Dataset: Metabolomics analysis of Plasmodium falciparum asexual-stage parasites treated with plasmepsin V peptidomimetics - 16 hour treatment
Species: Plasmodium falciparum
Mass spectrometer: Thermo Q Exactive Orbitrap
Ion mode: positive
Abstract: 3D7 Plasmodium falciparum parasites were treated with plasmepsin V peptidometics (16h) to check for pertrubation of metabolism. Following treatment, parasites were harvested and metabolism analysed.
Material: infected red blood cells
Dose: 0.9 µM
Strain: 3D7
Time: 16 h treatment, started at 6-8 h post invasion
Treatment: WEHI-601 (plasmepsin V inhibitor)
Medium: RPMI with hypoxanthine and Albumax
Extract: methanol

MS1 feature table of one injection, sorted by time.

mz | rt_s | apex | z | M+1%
155.054 | 678 | 1.4e5 | - | -
249.061 | 678 | 1.0e5 | - | -
245.186 | 678 | 9.5e4 | - | -
144.080 | 678 | 7.7e4 | - | -
118.065 | 678 | 5.7e4 | - | -
257.151 | 678 | 5.2e4 | - | -
163.133 | 678 | 4.4e4 | - | -
133.072 | 679 | 1.7e5 | - | -
692.899 | 679 | 5.7e4 | - | -
340.203 | 679 | 5.0e4 | - | -
173.128 | 679 | 4.9e4 | - | -
146.060 | 679 | 4.3e4 | - | -
249.205 | 679 | 4.2e4 | - | -
251.069 | 680 | 1.6e5 | - | -
212.055 | 680 | 8.6e4 | - | -
842.800 | 680 | 8.5e4 | - | -
256.079 | 680 | 6.0e4 | - | -
212.013 | 680 | 4.5e4 | - | -
165.054 | 680 | 4.5e4 | - | -
177.091 | 680 | 4.1e4 | - | -
915.791 | 681 | 5.5e4 | - | -
387.249 | 681 | 4.4e4 | - | -
226.180 | 682 | 5.1e4 | - | -
236.180 | 682 | 3.8e4 | - | -
185.064 | 682 | 3.7e4 | - | -
552.810 | 683 | 1.1e5 | - | -
340.179 | 683 | 5.9e4 | - | -
227.212 | 683 | 4.7e4 | - | -
460.989 | 683 | 3.8e4 | - | -
862.810 | 684 | 6.5e4 | - | -
286.114 | 684 | 5.0e4 | - | -
643.837 | 685 | 9.1e4 | - | -
738.810 | 685 | 7.7e4 | - | -
358.892 | 685 | 5.4e4 | - | -
340.717 | 685 | 4.1e4 | - | -
205.118 | 686 | 3.2e5 | 1 | 12
548.865 | 686 | 1.9e5 | - | -
1052.756 | 686 | 8.3e4 | - | -
873.800 | 686 | 7.1e4 | - | -
212.067 | 686 | 6.3e4 | - | -
